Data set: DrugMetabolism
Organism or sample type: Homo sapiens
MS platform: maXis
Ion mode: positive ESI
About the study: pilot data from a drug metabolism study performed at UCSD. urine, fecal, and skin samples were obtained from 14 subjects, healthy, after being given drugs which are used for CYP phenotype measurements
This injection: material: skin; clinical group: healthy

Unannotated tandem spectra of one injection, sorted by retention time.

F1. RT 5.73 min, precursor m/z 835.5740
<peaks>
[81.0619,22]
[177.1056,25]
[269.1324,20]
[302.2031,20]
[312.2906,23]
[329.9129,25]
[347.0188,20]
[365.1266,25]
[377.3228,20]
[378.2550,29]
[389.2654,30]
[397.3269,254]
[398.3364,60]
[407.2890,20]
[420.2289,22]
[475.2957,23]
[515.3818,22]
[519.3688,34]
[522.3556,21]
[611.9153,22]
[693.4768,39]
[728.4413,22]
[735.4813,47]
[749.4340,31]
[815.5602,23]
[831.4879,24]
[831.5714,65]
[831.6422,30]
[832.5745,87]
[832.6611,36]
[833.0878,26]
[833.4474,23]
[833.5154,61]
[833.5846,327]
[834.0431,50]
[835.5760,999]
</peaks>

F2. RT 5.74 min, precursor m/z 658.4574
<peaks>
[81.0259,191]
[115.0710,267]
[117.0895,209]
[137.1043,106]
[156.0938,174]
[157.1004,143]
[157.1218,109]
[175.1302,192]
[185.1165,365]
[186.1222,93]
[214.1346,358]
[215.1393,74]
[217.1024,80]
[231.1576,166]
[233.1735,120]
[243.1584,112]
[244.1598,105]
[247.8262,117]
[273.1858,139]
[289.2000,108]
[302.2060,152]
[311.2084,83]
[331.2240,74]
[371.2324,94]
[387.2368,136]
[438.2806,83]
[445.2765,149]
[447.2952,173]
[467.3069,83]
[496.3345,85]
[621.4211,85]
[622.4180,85]
[655.4326,999]
[655.9349,985]
[656.4354,461]
[656.9338,153]
</peaks>

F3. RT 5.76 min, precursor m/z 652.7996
<peaks>
[81.0273,40]
[87.0379,43]
[99.0770,71]
[101.0898,44]
[108.0837,133]
[115.0696,43]
[117.0878,271]
[137.1045,125]
[157.1212,68]
[166.1267,128]
[175.1300,181]
[176.7901,51]
[186.1253,78]
[195.1497,72]
[195.8030,105]
[215.1481,125]
[217.1040,132]
[224.1699,44]
[233.1755,53]
[234.8316,59]
[253.8501,58]
[273.1898,73]
[279.1923,45]
[291.2134,53]
[337.1054,999]
[338.1106,207]
[339.1094,99]
[389.2504,43]
[447.2921,79]
[505.3380,56]
[563.3837,45]
[649.4351,74]
[650.4039,38]
[650.4753,52]
[650.7384,40]
</peaks>

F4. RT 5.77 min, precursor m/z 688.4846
<peaks>
[87.0383,183]
[99.0773,223]
[101.0925,253]
[117.0868,670]
[157.1004,304]
[159.1344,126]
[175.1221,248]
[186.1223,999]
[215.1456,699]
[233.1730,309]
[244.1674,370]
[273.1905,329]
[291.2147,156]
[302.2108,126]
[302.7119,133]
[331.2081,205]
[331.2297,248]
[360.7531,117]
[389.2412,153]
[390.2510,131]
[447.2899,266]
[505.3276,244]
[506.3345,167]
[562.3574,122]
[563.3854,277]
[621.4244,183]
[679.4566,156]
[685.4156,228]
[685.4802,356]
[686.4846,422]
[686.5362,171]
[688.4921,286]
</peaks>

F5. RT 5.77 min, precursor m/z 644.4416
<peaks>
[81.0286,280]
[87.0392,999]
[99.0747,394]
[101.0923,99]
[108.0821,801]
[115.0713,350]
[117.0879,902]
[118.0870,152]
[127.1444,93]
[137.1032,638]
[157.1005,95]
[157.1204,422]
[166.1282,291]
[173.1130,103]
[175.1330,938]
[177.1114,234]
[185.1144,112]
[195.1538,133]
[200.1204,289]
[203.1248,215]
[204.1508,152]
[215.1675,120]
[229.1403,341]
[233.1752,453]
[258.1637,215]
[287.1858,124]
[291.1941,177]
[291.2097,166]
[359.2065,110]
[367.2692,124]
[417.2438,105]
[563.3729,164]
[591.3600,124]
[641.4577,365]
[642.4308,209]
[642.4775,160]
</peaks>

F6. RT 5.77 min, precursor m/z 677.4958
<peaks>
[99.0753,108]
[101.0919,95]
[108.0797,147]
[115.0722,92]
[117.0872,458]
[137.1031,201]
[146.1067,54]
[157.1194,137]
[158.1219,62]
[166.1254,277]
[175.1306,611]
[176.1254,53]
[195.1470,106]
[204.1534,86]
[231.1599,51]
[233.1748,300]
[234.1824,57]
[251.1896,66]
[255.2249,78]
[262.1924,143]
[277.1018,47]
[291.2153,167]
[309.2201,51]
[309.2528,47]
[311.2936,52]
[337.1050,590]
[338.1065,106]
[365.1353,999]
[366.1382,231]
[367.2780,81]
[427.3675,48]
[483.3573,48]
[674.4188,48]
[674.4808,104]
[675.3710,71]
[675.4457,190]
</peaks>

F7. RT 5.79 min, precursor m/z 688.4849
<peaks>
[81.0259,370]
[87.0382,100]
[99.0756,247]
[115.0732,136]
[117.0879,740]
[157.0998,261]
[157.1216,117]
[175.1316,618]
[185.1133,106]
[186.1231,999]
[206.1392,135]
[215.1446,636]
[233.1768,466]
[244.1663,575]
[273.1855,367]
[291.2176,153]
[302.2082,194]
[302.7094,184]
[303.2137,101]
[313.1982,116]
[331.2134,144]
[331.7286,172]
[389.2501,451]
[447.2915,273]
[505.3363,313]
[562.3713,107]
[563.3755,241]
[564.3771,112]
[621.4176,183]
[622.4208,144]
[679.4648,146]
[685.4446,118]
[685.4858,238]
[686.4692,112]
</peaks>

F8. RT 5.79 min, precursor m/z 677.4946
<peaks>
[87.0384,142]
[99.0772,270]
[101.0921,190]
[108.0824,593]
[115.0723,262]
[117.0885,516]
[118.0911,79]
[133.0865,85]
[137.1043,690]
[157.1223,151]
[166.1265,342]
[173.1176,69]
[175.1308,999]
[176.1350,135]
[195.1452,82]
[204.1541,322]
[215.1627,79]
[233.1738,845]
[234.1778,58]
[253.8492,62]
[255.2317,107]
[262.1950,245]
[291.2160,212]
[291.7177,89]
[309.2264,104]
[337.1034,340]
[338.1068,68]
[365.1360,906]
[366.1375,178]
[367.2701,87]
[425.3136,70]
[483.3526,110]
[674.4813,69]
[675.3708,86]
[675.4318,85]
[675.4771,118]
</peaks>

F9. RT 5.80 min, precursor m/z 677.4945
<peaks>
[87.0395,130]
[99.0766,186]
[101.0916,74]
[108.0815,623]
[115.0732,186]
[117.0863,734]
[137.1031,472]
[157.1205,109]
[159.1400,60]
[166.1254,457]
[175.1310,999]
[176.1358,76]
[195.1478,163]
[204.1539,599]
[224.1704,56]
[231.1573,83]
[233.1731,756]
[234.1782,79]
[255.2306,125]
[262.1943,345]
[263.1942,65]
[291.2154,156]
[292.2177,59]
[309.2261,117]
[320.2426,78]
[337.1047,330]
[349.2608,98]
[365.1364,608]
[366.1413,89]
[407.3062,71]
[425.3131,84]
[483.3482,80]
[674.4432,55]
[674.5144,56]
[675.4464,56]
[675.4777,71]
</peaks>

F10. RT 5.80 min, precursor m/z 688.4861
<peaks>
[81.0258,189]
[99.0757,271]
[101.0899,90]
[115.0720,158]
[117.0880,629]
[157.1009,332]
[157.1198,103]
[175.1300,463]
[185.1146,120]
[186.1219,999]
[206.1389,105]
[215.1452,497]
[233.1730,226]
[234.1749,100]
[244.1664,527]
[273.1877,367]
[291.2154,185]
[302.2079,162]
[302.7134,87]
[313.1985,114]
[331.2209,105]
[387.2342,100]
[389.2513,434]
[390.2545,94]
[445.2846,86]
[447.2915,408]
[448.2965,172]
[505.3321,300]
[563.3778,251]
[621.4177,321]
[622.4144,109]
[679.4601,279]
[680.4678,96]
[685.4490,120]
[686.4489,768]
[686.9527,524]
</peaks>

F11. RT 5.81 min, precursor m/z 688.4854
<peaks>
[81.0256,209]
[99.0768,202]
[101.0921,112]
[115.0709,199]
[117.0880,494]
[157.1006,205]
[157.1197,191]
[175.1314,302]
[185.1145,200]
[186.1231,797]
[206.1389,97]
[214.1377,69]
[215.1440,588]
[233.1731,249]
[244.1653,472]
[273.1863,280]
[291.2150,82]
[302.2076,222]
[302.7065,64]
[313.1962,85]
[331.2276,165]
[331.7303,71]
[360.7573,60]
[389.2512,206]
[390.2598,55]
[447.2893,224]
[503.3183,50]
[505.3350,199]
[563.3804,135]
[621.4171,142]
[622.4219,77]
[679.4578,157]
[685.4670,78]
[685.4993,89]
[686.4503,999]
[686.9531,757]
</peaks>

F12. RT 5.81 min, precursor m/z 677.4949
<peaks>
[81.0663,53]
[87.0396,191]
[99.0752,179]
[101.0927,98]
[108.0829,978]
[115.0716,410]
[117.0874,842]
[118.0908,97]
[133.0875,56]
[137.1046,652]
[146.1066,61]
[157.1207,187]
[159.1362,69]
[166.1264,445]
[173.1141,101]
[175.1315,999]
[176.1335,168]
[195.1465,125]
[204.1530,368]
[205.1548,56]
[231.1526,68]
[233.1744,898]
[251.1873,75]
[262.1944,335]
[291.2170,340]
[309.2251,115]
[337.1039,209]
[338.1092,54]
[349.2645,139]
[365.1359,788]
[366.1386,97]
[367.2679,55]
[425.3104,112]
[483.3540,53]
[541.3907,82]
[675.4601,77]
</peaks>

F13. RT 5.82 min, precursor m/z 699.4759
<peaks>
[81.0249,8]
[99.0738,8]
[115.0721,9]
[117.0874,14]
[157.1018,11]
[175.1312,19]
[186.1275,11]
[244.1652,20]
[264.1809,8]
[273.1838,8]
[295.0083,6]
[302.2062,9]
[302.7165,7]
[331.7321,7]
[337.1033,7]
[360.2519,7]
[387.2330,7]
[447.2855,7]
[448.2940,10]
[479.2579,10]
[505.3254,7]
[505.3506,9]
[562.4037,6]
[563.3747,6]
[603.4077,19]
[621.4191,13]
[688.4667,7]
[695.9613,8]
[696.4418,14]
[696.9370,8]
[697.0074,27]
[697.4960,34]
[697.5587,87]
[699.4761,999]
</peaks>

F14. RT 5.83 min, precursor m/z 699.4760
<peaks>
[115.0704,10]
[117.0886,10]
[149.1308,6]
[157.1200,10]
[175.1343,16]
[186.1250,8]
[215.1404,13]
[244.1661,13]
[273.1904,13]
[337.1018,8]
[360.2474,8]
[423.3615,6]
[447.2977,10]
[505.3202,8]
[563.3854,7]
[621.4188,6]
[679.4664,8]
[688.4813,8]
[689.4860,8]
[696.4421,8]
[696.4980,6]
[696.6499,6]
[696.9978,22]
[697.4245,13]
[697.5035,30]
[697.5586,97]
[699.4769,999]
</peaks>

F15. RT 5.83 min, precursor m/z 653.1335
<peaks>
[81.0270,75]
[87.0379,40]
[99.0758,56]
[101.0919,37]
[108.0818,291]
[115.0741,46]
[117.0880,207]
[137.1034,168]
[157.1191,51]
[166.1254,172]
[175.1313,222]
[176.1335,35]
[186.1245,33]
[195.1495,89]
[195.8003,40]
[196.1384,56]
[215.1490,84]
[215.8194,33]
[233.1742,175]
[254.1794,34]
[273.1953,55]
[279.1914,46]
[291.2197,35]
[337.1045,999]
[338.1073,207]
[353.2367,34]
[389.2470,48]
[447.2953,80]
[505.3355,41]
[506.3370,31]
[563.3723,60]
[621.4138,57]
[649.4705,40]
[650.4788,45]
[651.4172,48]
[651.5172,42]
</peaks>

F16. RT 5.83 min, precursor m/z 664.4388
<peaks>
[89.0559,19]
[99.0753,30]
[108.0823,44]
[117.0889,80]
[118.0917,24]
[133.0839,20]
[137.1042,22]
[157.1189,26]
[175.1334,42]
[177.1131,18]
[186.1223,42]
[193.1187,25]
[213.1199,21]
[215.1433,21]
[233.1749,34]
[234.1807,21]
[251.1515,25]
[261.1356,19]
[291.1854,23]
[302.2118,21]
[322.2047,30]
[325.1995,18]
[358.2035,22]
[365.1359,24]
[371.2397,25]
[380.2498,27]
[438.2814,28]
[438.7880,33]
[496.8220,23]
[526.3489,29]
[621.4512,19]
[661.4045,44]
[661.4548,75]
[661.9604,70]
[662.4452,143]
[664.4375,999]
</peaks>

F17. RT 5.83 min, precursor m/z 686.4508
<peaks>
[81.0249,304]
[99.0770,202]
[101.0926,160]
[115.0717,649]
[117.0882,731]
[156.0920,156]
[157.1006,390]
[157.1201,225]
[175.1315,591]
[185.1151,678]
[186.1227,999]
[206.1355,120]
[214.1365,498]
[215.1453,683]
[233.1735,338]
[235.1645,143]
[243.1554,165]
[244.1657,465]
[264.1844,113]
[273.1868,590]
[291.2224,111]
[301.1998,128]
[302.2073,200]
[302.7112,138]
[313.1984,123]
[387.2340,119]
[389.2553,260]
[445.2769,225]
[447.2932,362]
[503.3222,143]
[505.3304,483]
[563.3799,282]
[621.4160,247]
[679.4632,235]
[684.4543,229]
[686.4474,601]
</peaks>

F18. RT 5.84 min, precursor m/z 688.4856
<peaks>
[81.0251,156]
[99.0756,207]
[101.0918,145]
[115.0706,656]
[117.0888,606]
[156.0910,185]
[157.1031,387]
[175.1311,438]
[185.1132,851]
[186.1219,999]
[206.1387,155]
[214.1380,308]
[215.1433,796]
[233.1718,359]
[243.1570,418]
[244.1644,516]
[272.1782,246]
[273.1859,433]
[301.1997,135]
[302.2075,252]
[331.2232,185]
[371.2396,140]
[387.2391,334]
[389.2532,346]
[445.2801,176]
[447.2928,263]
[503.3198,208]
[505.3369,277]
[561.3567,193]
[563.3879,192]
[621.4149,222]
[679.4583,154]
[684.9506,164]
[685.4557,284]
[686.4473,369]
[686.9476,138]
</peaks>

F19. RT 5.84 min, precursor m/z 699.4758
<peaks>
[87.0386,9]
[101.0916,14]
[133.0838,13]
[157.1109,13]
[173.1154,11]
[175.1279,16]
[186.1171,18]
[197.1146,13]
[233.1730,10]
[265.1661,9]
[291.2180,10]
[302.2094,16]
[337.1034,18]
[378.2171,10]
[447.2942,16]
[505.3208,9]
[576.8541,9]
[621.4021,9]
[628.9070,9]
[672.2531,11]
[695.5421,9]
[696.4890,24]
[696.5538,9]
[696.9960,28]
[697.0446,10]
[697.3352,9]
[697.4740,46]
[697.5599,139]
[697.9371,20]
[699.4735,999]
</peaks>

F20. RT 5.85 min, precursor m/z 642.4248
<peaks>
[87.0399,53]
[89.0560,22]
[99.0761,31]
[101.0550,23]
[108.0824,123]
[115.0705,50]
[117.0874,184]
[133.0807,24]
[137.1036,73]
[157.1218,53]
[159.1348,25]
[166.0855,22]
[166.1245,39]
[175.1324,162]
[176.1362,55]
[177.1087,27]
[217.1063,21]
[221.1347,20]
[231.1587,24]
[233.1718,98]
[234.1777,27]
[254.1482,31]
[291.2138,36]
[325.1954,22]
[349.2654,23]
[407.3028,23]
[425.3153,21]
[467.3680,19]
[469.3492,27]
[541.3974,25]
[631.9364,29]
[639.3987,60]
[639.4741,61]
[639.9413,46]
[640.4328,73]
[642.4258,999]
</peaks>

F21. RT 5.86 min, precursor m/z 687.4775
<peaks>
[81.0273,127]
[99.0766,117]
[101.0932,81]
[115.0716,256]
[117.0874,283]
[156.0922,182]
[175.1318,263]
[185.1141,507]
[186.1231,281]
[214.1344,259]
[215.1430,153]
[233.1724,189]
[243.1619,136]
[244.1674,270]
[272.1803,70]
[273.1880,166]
[291.2145,112]
[295.0094,70]
[302.2108,75]
[313.0204,155]
[369.2247,74]
[387.2353,100]
[389.2538,135]
[445.2798,133]
[447.2953,244]
[481.2046,77]
[503.3189,96]
[505.3408,114]
[563.3746,148]
[619.4033,108]
[621.4271,105]
[679.4629,93]
[684.4528,999]
[684.9521,833]
[685.4572,650]
[685.9601,120]
</peaks>

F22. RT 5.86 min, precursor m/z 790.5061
<peaks>
[85.0961,16]
[117.0858,21]
[133.0771,29]
[155.0970,18]
[175.1291,15]
[177.1097,43]
[221.1363,25]
[233.1755,13]
[287.1872,13]
[331.2202,19]
[336.1877,17]
[363.2372,14]
[365.1379,33]
[417.3710,30]
[427.3038,16]
[439.3465,14]
[445.2340,19]
[449.7357,16]
[478.3572,14]
[479.3549,13]
[485.3542,13]
[564.3811,14]
[606.5577,13]
[727.4689,21]
[735.5289,14]
[776.5566,14]
[786.6078,52]
[787.0402,14]
[787.0897,14]
[787.5031,25]
[787.6063,48]
[788.0214,117]
[788.5270,125]
[790.5040,999]
</peaks>

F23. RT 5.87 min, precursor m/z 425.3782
<peaks>
[95.0809,98]
[109.0954,101]
[111.1114,69]
[119.0810,92]
[123.1096,64]
[133.0991,108]
[135.1152,123]
[137.1360,65]
[163.1435,82]
[175.1481,105]
[177.1664,62]
[179.1434,64]
[180.9874,394]
[187.1454,113]
[189.1689,70]
[191.1808,225]
[192.1837,61]
[203.1765,101]
[205.1948,348]
[207.1729,133]
[215.1795,91]
[217.1926,253]
[219.2041,65]
[229.1947,62]
[233.2184,74]
[237.0545,72]
[243.2085,135]
[245.2283,164]
[269.2277,81]
[271.2397,127]
[272.2507,65]
[311.1239,64]
[407.3689,387]
[408.3788,98]
[423.3605,146]
[425.3812,999]
</peaks>

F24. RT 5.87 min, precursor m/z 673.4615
<peaks>
[81.0270,341]
[87.0394,917]
[99.0772,136]
[115.0725,380]
[117.0874,664]
[133.0822,138]
[137.1019,97]
[157.1143,138]
[166.1254,119]
[175.1281,304]
[186.1239,140]
[200.1197,999]
[203.1272,285]
[204.1327,147]
[215.1404,106]
[229.1436,373]
[233.1774,386]
[255.2311,177]
[258.1669,114]
[261.1648,147]
[264.1889,104]
[287.1833,134]
[287.6870,138]
[291.2126,285]
[319.2198,110]
[335.2160,104]
[367.2651,101]
[387.2411,110]
[399.2266,162]
[417.2478,233]
[505.3366,190]
[621.4134,104]
[669.9290,97]
[670.4911,121]
[671.4960,971]
[671.7719,110]
</peaks>

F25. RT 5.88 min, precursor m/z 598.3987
<peaks>
[144.0752,31]
[170.1165,21]
[177.1112,23]
[186.1207,17]
[195.1281,14]
[232.1170,15]
[241.1932,15]
[243.2094,11]
[250.1687,13]
[254.1405,15]
[267.2619,11]
[269.1946,12]
[273.2227,12]
[283.2649,15]
[295.2252,13]
[309.1909,13]
[395.3816,12]
[409.3474,12]
[421.3449,22]
[423.3612,12]
[424.3193,12]
[427.3731,11]
[477.3943,12]
[515.3171,12]
[577.5007,12]
[587.4063,15]
[587.9068,17]
[594.9045,12]
[595.3625,17]
[595.4171,37]
[595.4929,163]
[595.9174,45]
[596.4086,44]
[596.4954,162]
[598.3979,999]
</peaks>

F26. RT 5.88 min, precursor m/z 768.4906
<peaks>
[87.0386,22]
[99.0783,34]
[108.0827,26]
[115.0762,20]
[117.0861,139]
[133.0827,63]
[157.1204,29]
[166.0885,22]
[166.1257,29]
[175.1309,60]
[177.1088,23]
[195.1457,32]
[204.1586,35]
[215.1547,27]
[233.1730,43]
[235.2034,22]
[253.1881,20]
[253.8478,22]
[254.1400,19]
[264.1827,25]
[273.1868,25]
[349.2491,19]
[417.3692,19]
[440.3620,18]
[442.3579,23]
[447.2938,25]
[453.3151,19]
[505.3395,20]
[563.3798,24]
[737.5054,41]
[765.0092,27]
[765.4962,57]
[765.5458,34]
[766.0073,91]
[766.5222,95]
[768.4934,999]
</peaks>

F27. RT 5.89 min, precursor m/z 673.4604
<peaks>
[81.0256,336]
[87.0390,591]
[88.0427,183]
[99.0750,465]
[115.0711,188]
[117.0886,506]
[118.0903,134]
[135.1159,152]
[157.1224,294]
[159.1349,157]
[171.0955,163]
[175.1310,297]
[186.1227,160]
[200.1205,645]
[203.1263,354]
[215.1444,145]
[229.1430,454]
[232.1277,152]
[233.1761,325]
[243.1823,150]
[255.2321,429]
[258.1613,248]
[261.1670,204]
[273.1736,152]
[283.0109,145]
[287.1839,181]
[316.2128,165]
[365.1394,150]
[389.2523,165]
[417.2415,186]
[447.2860,155]
[619.4090,142]
[670.4927,147]
[671.4943,999]
[671.7589,222]
[673.4691,532]
</peaks>

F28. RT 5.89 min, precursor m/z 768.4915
<peaks>
[81.0259,39]
[87.0413,21]
[89.0574,24]
[99.0768,20]
[101.0931,31]
[108.0836,31]
[115.0694,44]
[117.0887,72]
[133.0823,23]
[137.1024,37]
[157.0974,44]
[157.1209,24]
[165.0952,20]
[166.1261,19]
[173.1173,22]
[175.1304,52]
[176.1345,23]
[195.1474,43]
[215.1496,19]
[233.1752,59]
[244.1735,20]
[264.1774,26]
[291.2263,20]
[298.8714,19]
[302.2050,31]
[337.2404,20]
[440.3688,20]
[483.3510,17]
[564.4014,19]
[757.4930,20]
[764.5252,18]
[765.4875,18]
[765.5440,23]
[766.0117,98]
[766.5137,115]
[768.4908,999]
</peaks>

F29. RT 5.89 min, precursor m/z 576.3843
<peaks>
[89.0536,18]
[99.0774,17]
[111.1141,33]
[117.0867,16]
[124.0772,17]
[130.0888,16]
[133.0835,43]
[151.1112,21]
[173.1206,16]
[188.0991,17]
[207.1775,20]
[227.1998,24]
[232.1301,21]
[255.2305,59]
[261.1090,24]
[263.2384,40]
[265.1422,37]
[277.2139,19]
[279.2349,31]
[281.2480,32]
[295.2200,28]
[299.2539,27]
[317.1740,18]
[319.1884,16]
[337.1094,41]
[349.1495,24]
[365.1460,32]
[411.3566,19]
[439.3544,16]
[557.4615,39]
[561.4857,33]
[561.5535,16]
[565.4008,36]
[573.4120,65]
[574.4076,89]
[576.3835,999]
</peaks>

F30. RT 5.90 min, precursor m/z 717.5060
<peaks>
[81.0263,151]
[99.0747,199]
[101.0933,151]
[115.0730,119]
[117.0875,724]
[157.1001,461]
[175.1301,673]
[186.1219,999]
[197.1177,100]
[215.1432,668]
[231.1549,101]
[233.1742,290]
[244.1657,559]
[273.1819,130]
[291.2164,108]
[293.1989,122]
[302.2119,261]
[302.7120,167]
[313.1997,100]
[331.2253,354]
[360.2480,126]
[388.2415,98]
[389.2570,191]
[447.3005,272]
[505.3427,266]
[506.3308,101]
[563.3791,310]
[564.3826,136]
[621.4081,254]
[622.4209,125]
[679.4546,160]
[714.4717,98]
[714.5320,112]
[715.4650,223]
[715.5211,543]
[717.4995,392]
</peaks>

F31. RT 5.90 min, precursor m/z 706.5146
<peaks>
[87.0402,99]
[99.0775,105]
[101.0954,63]
[108.0814,230]
[115.0720,125]
[117.0876,490]
[137.1055,152]
[157.1196,101]
[175.1308,546]
[176.1403,57]
[193.1456,61]
[195.1462,57]
[204.1545,223]
[231.1550,51]
[233.1740,360]
[234.1815,97]
[262.1954,165]
[291.2203,89]
[309.2268,45]
[315.0300,43]
[333.0324,43]
[337.1052,156]
[365.1375,472]
[366.1328,59]
[367.2678,50]
[483.3537,48]
[631.3594,74]
[651.3356,58]
[702.4552,180]
[702.9538,999]
[703.4586,610]
[703.5271,210]
[703.9621,207]
[704.4543,68]
[704.5240,108]
</peaks>

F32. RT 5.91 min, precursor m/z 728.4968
<peaks>
[81.0289,17]
[99.0775,32]
[108.0827,13]
[137.1049,28]
[157.1024,19]
[175.1304,35]
[186.1234,24]
[206.1353,12]
[215.1613,19]
[233.1734,18]
[251.1564,13]
[265.1629,13]
[322.2256,14]
[331.2292,12]
[337.1040,562]
[338.1073,57]
[339.1073,25]
[360.2518,18]
[390.7647,13]
[413.2645,14]
[447.2954,12]
[505.3316,19]
[621.4200,16]
[622.4175,11]
[707.5595,12]
[709.5385,14]
[724.4661,141]
[724.9671,563]
[725.4692,303]
[725.8271,22]
[725.9718,86]
[726.4106,25]
[726.4880,48]
[726.5463,30]
[728.4969,999]
</peaks>

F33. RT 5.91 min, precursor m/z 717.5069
<peaks>
[81.0256,491]
[99.0787,134]
[101.0925,234]
[115.0704,163]
[117.0869,815]
[157.1030,211]
[175.1304,639]
[186.1225,999]
[215.1438,801]
[233.1756,346]
[235.1596,183]
[244.1666,776]
[273.1876,585]
[302.2059,468]
[313.1977,152]
[331.2299,341]
[331.7340,269]
[389.2530,465]
[390.2484,127]
[447.2857,262]
[448.2974,117]
[487.3232,144]
[503.3183,145]
[505.3330,389]
[506.3430,132]
[545.3627,128]
[561.3602,185]
[562.3706,111]
[563.3787,376]
[564.3741,214]
[621.4236,199]
[622.4213,143]
[679.4644,391]
[680.4633,135]
[715.5326,418]
[717.5079,473]
</peaks>

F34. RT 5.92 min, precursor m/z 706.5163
<peaks>
[87.0393,152]
[99.0761,207]
[101.0943,97]
[108.0826,689]
[115.0723,188]
[117.0883,682]
[118.0906,65]
[137.1039,461]
[157.1225,183]
[166.1268,89]
[175.1303,999]
[176.1356,79]
[195.1483,92]
[204.1514,359]
[231.1559,100]
[233.1740,561]
[234.1760,89]
[262.1955,220]
[291.2177,187]
[292.2219,111]
[309.2322,52]
[337.1046,316]
[349.2560,121]
[365.1370,344]
[366.1421,61]
[367.2706,110]
[407.3057,70]
[425.3121,74]
[483.3470,65]
[702.4539,123]
[702.9555,999]
[703.4546,708]
[703.5350,198]
[703.9556,230]
[704.4578,55]
[704.5309,119]
</peaks>

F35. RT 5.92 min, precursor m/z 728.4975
<peaks>
[81.0253,12]
[108.0799,16]
[117.0876,33]
[137.1034,19]
[166.1253,9]
[175.1286,21]
[177.1173,12]
[186.1312,9]
[195.1477,10]
[215.1457,32]
[216.1522,11]
[244.1689,17]
[273.1905,13]
[302.2013,13]
[313.1994,9]
[331.2271,14]
[337.1033,254]
[338.1091,39]
[389.2502,12]
[413.2649,10]
[447.2892,18]
[505.3365,10]
[563.3723,12]
[621.4152,13]
[679.4521,12]
[724.4650,56]
[724.5326,12]
[724.9695,303]
[725.0695,11]
[725.4662,177]
[725.5551,37]
[725.9709,67]
[726.0061,42]
[726.4782,24]
[726.5525,20]
[728.4975,999]
</peaks>

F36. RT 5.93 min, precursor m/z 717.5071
<peaks>
[81.0266,405]
[99.0758,243]
[101.0912,185]
[115.0714,213]
[117.0871,618]
[157.1024,555]
[175.1303,526]
[185.1145,296]
[186.1233,999]
[206.1398,165]
[214.1394,127]
[215.1445,935]
[233.1749,615]
[235.1599,118]
[244.1649,978]
[273.1849,699]
[291.2183,183]
[302.2089,534]
[302.7068,210]
[313.1985,254]
[331.2157,199]
[360.2535,132]
[371.2426,123]
[389.2569,377]
[390.2547,152]
[445.2760,144]
[447.2926,642]
[503.3212,122]
[505.3370,454]
[506.3362,185]
[561.3656,129]
[563.3730,318]
[621.4195,441]
[622.4146,136]
[679.4658,278]
[715.5331,247]
</peaks>

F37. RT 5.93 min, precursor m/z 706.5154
<peaks>
[87.0376,180]
[99.0769,226]
[101.0921,130]
[108.0826,632]
[115.0722,225]
[116.0766,56]
[117.0872,840]
[118.0902,77]
[137.1040,655]
[157.1220,278]
[159.1360,83]
[166.1255,429]
[173.1153,68]
[175.1311,999]
[176.1350,58]
[195.1466,209]
[204.1530,523]
[224.1708,85]
[233.1739,770]
[234.1745,56]
[262.1961,319]
[291.2159,373]
[320.2379,83]
[337.1125,63]
[349.2591,127]
[365.1368,292]
[366.1405,56]
[367.2679,160]
[425.3100,105]
[483.3553,128]
[599.4313,54]
[702.4548,117]
[702.9583,794]
[703.4557,485]
[703.9564,150]
[704.5364,66]
</peaks>

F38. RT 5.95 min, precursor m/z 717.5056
<peaks>
[81.0258,190]
[87.0378,165]
[99.0769,396]
[101.0911,251]
[115.0716,364]
[117.0875,949]
[157.1012,323]
[175.1315,448]
[185.1151,345]
[186.1224,999]
[206.1405,146]
[214.1336,394]
[215.1436,819]
[233.1738,488]
[243.1585,190]
[244.1656,611]
[273.1861,767]
[302.2087,379]
[302.7126,221]
[313.1971,245]
[331.2200,271]
[387.2386,188]
[389.2510,534]
[445.2771,194]
[447.2915,488]
[448.3003,137]
[503.3166,161]
[505.3322,478]
[506.3405,181]
[561.3665,152]
[563.3760,415]
[619.4073,136]
[621.4155,390]
[622.4178,145]
[679.4641,281]
[715.5320,224]
</peaks>

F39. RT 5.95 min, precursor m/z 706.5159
<peaks>
[87.0389,209]
[97.0608,55]
[99.0764,234]
[101.0928,171]
[108.0824,770]
[115.0714,595]
[117.0870,963]
[118.0914,56]
[137.1032,534]
[157.1200,237]
[159.1349,80]
[166.1255,469]
[173.1160,73]
[175.1317,999]
[176.1330,75]
[195.1486,185]
[204.1535,556]
[224.1695,70]
[231.1595,93]
[233.1734,802]
[234.1799,67]
[262.1988,267]
[273.2051,64]
[291.2158,280]
[309.2291,127]
[320.2358,95]
[349.2549,80]
[365.1356,258]
[367.2695,180]
[425.3087,146]
[426.3180,61]
[702.4632,103]
[702.9525,715]
[703.4551,470]
[703.5400,66]
[703.9586,208]
</peaks>

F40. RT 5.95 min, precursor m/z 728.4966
<peaks>
[99.0753,8]
[115.0726,10]
[117.0871,8]
[118.0938,5]
[133.0828,7]
[157.0996,8]
[157.1175,5]
[175.1337,15]
[186.1187,5]
[215.1440,19]
[233.1788,8]
[244.1662,8]
[273.1927,7]
[313.1944,7]
[331.2093,5]
[337.1074,5]
[389.2566,6]
[415.3535,9]
[447.2911,8]
[506.3378,6]
[563.3661,7]
[621.4229,8]
[679.4425,8]
[718.5021,6]
[724.4673,35]
[724.5573,5]
[724.9646,90]
[725.3830,5]
[725.4713,67]
[725.5513,21]
[725.8311,5]
[725.9730,15]
[726.0082,22]
[726.4949,23]
[728.4966,999]
</peaks>
